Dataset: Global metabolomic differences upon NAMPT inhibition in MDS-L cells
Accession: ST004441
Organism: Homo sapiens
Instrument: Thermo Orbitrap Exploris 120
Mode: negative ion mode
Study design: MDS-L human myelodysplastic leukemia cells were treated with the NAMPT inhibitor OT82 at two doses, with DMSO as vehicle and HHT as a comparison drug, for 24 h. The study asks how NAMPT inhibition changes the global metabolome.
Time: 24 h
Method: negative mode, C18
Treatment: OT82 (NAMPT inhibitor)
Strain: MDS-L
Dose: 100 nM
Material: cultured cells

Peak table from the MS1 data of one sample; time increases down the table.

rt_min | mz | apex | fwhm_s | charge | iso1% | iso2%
1.87 | 356.016 | 9.5e4 | 5 | - | - | -
1.87 | 269.176 | 9.4e4 | 16 | - | - | -
1.87 | 445.138 | 8.9e4 | 5 | - | - | -
1.87 | 445.208 | 8.5e4 | 13 | - | - | -
1.87 | 287.186 | 7.8e4 | 12 | - | - | -
1.87 | 145.027 | 4.1e4 | 1 | - | - | -
1.88 | 121.030 | 2.6e5 | 8 | - | - | -
1.88 | 387.166 | 1.7e5 | 8 | - | - | -
1.88 | 401.182 | 1.6e5 | 6 | - | - | -
1.88 | 462.963 | 1.5e5 | 1 | - | - | -
1.88 | 341.179 | 9.4e4 | 4 | - | - | -
1.88 | 341.124 | 5.1e4 | 7 | - | - | -
1.88 | 403.084 | 4.6e4 | 6 | - | - | -
1.88 | 174.887 | 4.3e4 | 2 | - | - | -
1.88 | 99.009 | 4.2e4 | 2 | - | - | -
1.88 | 317.197 | 2.1e5 | 2 | - | - | -
1.88 | 278.051 | 1.5e5 | 6 | - | - | -
1.88 | 119.947 | 1.4e5 | 15 | - | - | -
1.88 | 283.119 | 1.3e5 | 8 | - | - | -
1.88 | 177.092 | 1.0e5 | 2 | - | - | -
1.88 | 283.137 | 9.5e4 | 2 | - | - | -
1.88 | 73.030 | 9.1e4 | 65 | - | - | -
1.88 | 267.124 | 8.9e4 | 10 | - | - | -
1.88 | 363.202 | 8.1e4 | 6 | - | - | -
1.88 | 145.051 | 8.0e4 | 9 | - | - | -
1.88 | 295.137 | 7.6e4 | 2 | - | - | -
1.88 | 130.931 | 6.6e4 | 9 | - | - | -
1.88 | 503.286 | 5.0e4 | 2 | - | - | -
1.88 | 276.992 | 4.4e4 | 4 | - | - | -
1.88 | 393.132 | 4.1e4 | 2 | - | - | -
1.89 | 313.129 | 2.1e5 | 5 | - | - | -
1.89 | 295.119 | 1.3e5 | 4 | - | - | -
1.89 | 327.218 | 1.0e5 | 4 | - | - | -
1.89 | 338.060 | 9.9e4 | 6 | - | - | -
1.89 | 113.061 | 9.4e4 | 7 | - | - | -
1.89 | 405.213 | 6.6e4 | 5 | - | - | -
1.89 | 118.970 | 6.3e4 | 16 | - | - | -
1.89 | 291.008 | 5.7e4 | 14 | - | - | -
1.89 | 379.197 | 5.3e4 | 4 | - | - | -
1.89 | 329.176 | 5.2e4 | 1 | - | - | -
1.89 | 194.989 | 4.6e4 | 2 | - | - | -
1.89 | 534.985 | 2.5e5 | 1 | - | - | -
1.89 | 359.171 | 1.8e5 | 9 | - | - | -
1.89 | 92.928 | 1.7e5 | 11 | - | - | -
1.89 | 392.977 | 1.6e5 | 1 | - | - | -
1.89 | 476.979 | 1.3e5 | 1 | - | - | -
1.89 | 506.989 | 1.1e5 | 1 | - | - | -
1.89 | 431.192 | 1.1e5 | 4 | - | - | -
1.89 | 253.108 | 1.0e5 | 8 | - | - | -
1.89 | 554.346 | 9.1e4 | 6 | - | - | -
1.89 | 136.863 | 9.0e4 | 2 | - | - | -
1.89 | 104.954 | 8.2e4 | 11 | - | - | -
1.89 | 442.993 | 7.4e4 | 1 | - | - | -
1.89 | 433.244 | 7.3e4 | 4 | - | - | -
1.89 | 349.142 | 5.7e4 | 3 | - | - | -
1.89 | 309.171 | 5.7e4 | 2 | - | - | -
1.89 | 129.976 | 5.1e4 | 12 | - | - | -
1.90 | 315.145 | 2.7e5 | 8 | - | - | -
1.90 | 135.045 | 2.0e5 | 2 | - | - | -
1.90 | 705.298 | 1.9e5 | 2 | - | - | -
1.90 | 343.213 | 1.9e5 | 2 | - | - | -
1.90 | 256.192 | 1.7e5 | 2 | - | - | -
1.90 | 435.203 | 1.3e5 | 2 | - | - | -
1.90 | 417.177 | 1.2e5 | 5 | - | - | -
1.90 | 99.045 | 1.2e5 | 10 | - | - | -
1.90 | 94.925 | 1.1e5 | 10 | - | - | -
1.90 | 341.161 | 1.1e5 | 7 | - | - | -
1.90 | 151.040 | 1.0e5 | 3 | - | - | -
1.90 | 401.302 | 1.0e5 | 5 | - | - | -
1.90 | 355.140 | 6.6e4 | 9 | - | - | -
1.90 | 141.092 | 6.0e4 | 5 | - | - | -
1.90 | 173.082 | 5.4e4 | 12 | - | - | -
1.90 | 209.118 | 5.3e4 | 4 | - | - | -
1.90 | 479.302 | 4.9e4 | 1 | - | - | -
1.90 | 156.912 | 3.6e4 | 2 | - | - | -
1.90 | 329.233 | 3.2e5 | 2 | 1 | 19 | -
1.90 | 301.129 | 2.1e5 | 8 | - | - | -
1.90 | 373.187 | 2.0e5 | 7 | 1 | 32 | -
1.90 | 371.171 | 1.6e5 | 11 | 1 | 23 | -
1.90 | 277.184 | 1.3e5 | 2 | - | - | -
1.90 | 375.239 | 8.0e4 | 2 | - | - | -
1.90 | 399.166 | 6.3e4 | 10 | - | - | -
1.90 | 270.208 | 5.8e4 | 3 | - | - | -
1.90 | 339.181 | 5.1e4 | 2 | - | - | -
1.90 | 172.958 | 4.4e4 | 3 | - | - | -
1.90 | 303.109 | 4.2e4 | 2 | - | - | -
1.91 | 249.150 | 3.5e5 | 2 | - | - | -
1.91 | 225.062 | 3.3e5 | 2 | - | - | -
1.91 | 156.991 | 1.9e5 | 21 | - | - | -
1.91 | 309.153 | 1.9e5 | 2 | - | - | -
1.91 | 345.050 | 1.3e5 | 9 | - | - | -
1.91 | 166.040 | 1.2e5 | 2 | - | - | -
1.91 | 307.159 | 1.2e5 | 2 | - | - | -
1.91 | 255.160 | 1.1e5 | 5 | - | - | -
1.91 | 335.021 | 1.0e5 | 5 | - | - | -
1.91 | 355.195 | 7.4e4 | 4 | - | - | -
1.91 | 263.165 | 6.8e4 | 2 | - | - | -
1.91 | 407.148 | 5.4e4 | 6 | - | - | -
1.91 | 223.098 | 5.2e4 | 2 | - | - | -
1.91 | 459.187 | 3.7e4 | 3 | - | - | -
1.91 | 162.100 | 3.3e4 | 4 | - | - | -
1.91 | 365.140 | 1.4e5 | 2 | - | - | -
1.91 | 333.135 | 1.2e5 | 1 | - | - | -
1.91 | 355.112 | 1.2e5 | 2 | - | - | -
1.91 | 223.125 | 1.1e5 | 10 | - | - | -
1.91 | 149.010 | 1.1e5 | 2 | - | - | -
1.91 | 311.150 | 7.6e4 | 6 | - | - | -
1.91 | 223.046 | 7.5e4 | 1 | - | - | -
1.91 | 316.148 | 5.9e4 | 4 | - | - | -
1.91 | 537.238 | 5.7e4 | 1 | - | - | -
1.91 | 167.836 | 5.0e4 | 2 | - | - | -
1.91 | 489.234 | 4.4e4 | 5 | - | - | -
1.92 | 146.966 | 2.0e5 | 12 | - | - | -
1.92 | 237.062 | 1.8e5 | 2 | - | - | -
1.92 | 373.150 | 1.6e5 | 4 | - | - | -
1.92 | 253.093 | 1.4e5 | 10 | - | - | -
1.92 | 135.045 | 1.3e5 | 1 | - | - | -
1.92 | 385.187 | 1.3e5 | 7 | - | - | -
1.92 | 371.207 | 1.1e5 | 3 | - | - | -
1.92 | 209.004 | 7.0e4 | 12 | - | - | -
1.92 | 359.065 | 3.7e5 | 9 | 1 | 16 | -
1.92 | 182.989 | 2.6e5 | 4 | - | - | -
1.92 | 223.028 | 1.7e5 | 2 | - | - | -
1.92 | 239.092 | 1.3e5 | 2 | - | - | -
1.92 | 273.075 | 1.0e5 | 9 | - | - | -
1.92 | 177.041 | 9.3e4 | 2 | - | - | -
1.92 | 321.220 | 9.0e4 | 2 | - | - | -
1.92 | 459.224 | 8.0e4 | 13 | - | - | -
1.92 | 144.046 | 8.0e4 | 4 | - | - | -
1.92 | 275.072 | 5.0e4 | 4 | - | - | -
1.92 | 373.223 | 4.9e4 | 7 | - | - | -
1.92 | 111.009 | 4.0e4 | 2 | - | - | -
1.92 | 601.323 | 1.5e5 | 2 | - | - | -
1.92 | 327.145 | 1.4e5 | 8 | - | - | -
1.92 | 313.114 | 1.3e5 | 10 | - | - | -
1.92 | 277.144 | 1.1e5 | 2 | - | - | -
1.92 | 236.105 | 1.1e5 | 1 | - | - | -
1.92 | 291.200 | 1.0e5 | 3 | - | - | -
1.92 | 238.098 | 9.3e4 | 5 | - | - | -
1.92 | 321.174 | 9.0e4 | 1 | - | - | -
1.92 | 221.155 | 6.6e4 | 2 | - | - | -
1.92 | 158.871 | 5.1e4 | 4 | - | - | -
1.92 | 337.018 | 5.0e4 | 4 | - | - | -
1.92 | 418.216 | 4.3e4 | 2 | - | - | -
1.92 | 217.108 | 3.9e4 | 2 | - | - | -
1.93 | 299.186 | 1.3e5 | 3 | - | - | -
1.93 | 305.033 | 5.7e4 | 5 | - | - | -
1.93 | 219.088 | 5.1e4 | 9 | - | - | -
1.93 | 208.105 | 4.7e4 | 3 | - | - | -
1.93 | 211.929 | 4.5e4 | 4 | - | - | -
1.93 | 555.273 | 1.7e5 | 2 | - | - | -
1.93 | 371.124 | 1.1e5 | 1 | - | - | -
1.93 | 136.863 | 9.4e4 | 2 | - | - | -
1.93 | 461.159 | 8.7e4 | 4 | - | - | -
1.93 | 429.249 | 6.8e4 | 3 | - | - | -
1.93 | 121.944 | 6.4e4 | 6 | - | - | -
1.93 | 385.150 | 6.2e4 | 6 | - | - | -
1.93 | 447.144 | 4.7e4 | 3 | - | - | -
1.93 | 361.062 | 4.3e4 | 4 | - | - | -
1.94 | 393.172 | 3.5e5 | 4 | - | - | -
1.94 | 379.156 | 3.1e5 | 2 | 1 | 16 | -
1.94 | 369.127 | 2.3e5 | 2 | - | - | -
1.94 | 323.169 | 1.8e5 | 2 | - | - | -
1.94 | 502.206 | 1.2e5 | 1 | - | - | -
1.94 | 163.840 | 9.6e4 | 4 | - | - | -
1.94 | 122.025 | 7.1e4 | 8 | - | - | -
1.94 | 177.056 | 4.0e4 | 4 | - | - | -
1.94 | 351.121 | 3.6e4 | 2 | - | - | -
1.94 | 223.118 | 3.8e5 | 11 | - | - | -
1.94 | 361.187 | 1.1e5 | 5 | - | - | -
1.94 | 208.109 | 9.5e4 | 5 | - | - | -
1.94 | 167.837 | 9.1e4 | 6 | - | - | -
1.94 | 165.837 | 7.7e4 | 5 | - | - | -
1.94 | 183.013 | 7.5e4 | 4 | - | - | -
1.94 | 159.939 | 6.5e4 | 14 | - | - | -
1.94 | 275.165 | 6.2e4 | 2 | - | - | -
1.94 | 299.114 | 5.7e4 | 2 | - | - | -
1.94 | 323.150 | 5.4e4 | 6 | - | - | -
1.94 | 373.242 | 4.5e4 | 2 | - | - | -
1.95 | 160.936 | 2.5e5 | 12 | - | - | -
1.95 | 271.191 | 2.3e5 | 2 | - | - | -
1.95 | 223.020 | 1.3e5 | 22 | - | - | -
1.95 | 396.146 | 7.9e4 | 2 | - | - | -
1.95 | 359.207 | 7.5e4 | 12 | - | - | -
1.95 | 165.092 | 5.1e4 | 2 | - | - | -
1.95 | 117.056 | 4.0e4 | 2 | - | - | -
1.95 | 283.104 | 2.3e5 | 10 | - | - | -
1.95 | 168.030 | 2.2e5 | 3 | - | - | -
1.95 | 429.213 | 9.8e4 | 17 | - | - | -
1.95 | 473.239 | 9.0e4 | 11 | - | - | -
1.95 | 201.906 | 5.9e4 | 5 | - | - | -
1.95 | 163.040 | 4.8e4 | 7 | - | - | -
1.95 | 289.166 | 3.9e4 | 2 | - | - | -
1.96 | 339.145 | 2.9e5 | 3 | 1 | 19 | -
1.96 | 877.371 | 1.9e5 | 1 | 1 | 32 | -
1.96 | 337.184 | 1.5e5 | 2 | - | - | -
1.96 | 136.863 | 1.4e5 | 1 | - | - | -
1.96 | 169.087 | 1.2e5 | 6 | - | - | -
1.96 | 295.086 | 9.9e4 | 10 | - | - | -
1.96 | 413.182 | 8.4e4 | 7 | - | - | -
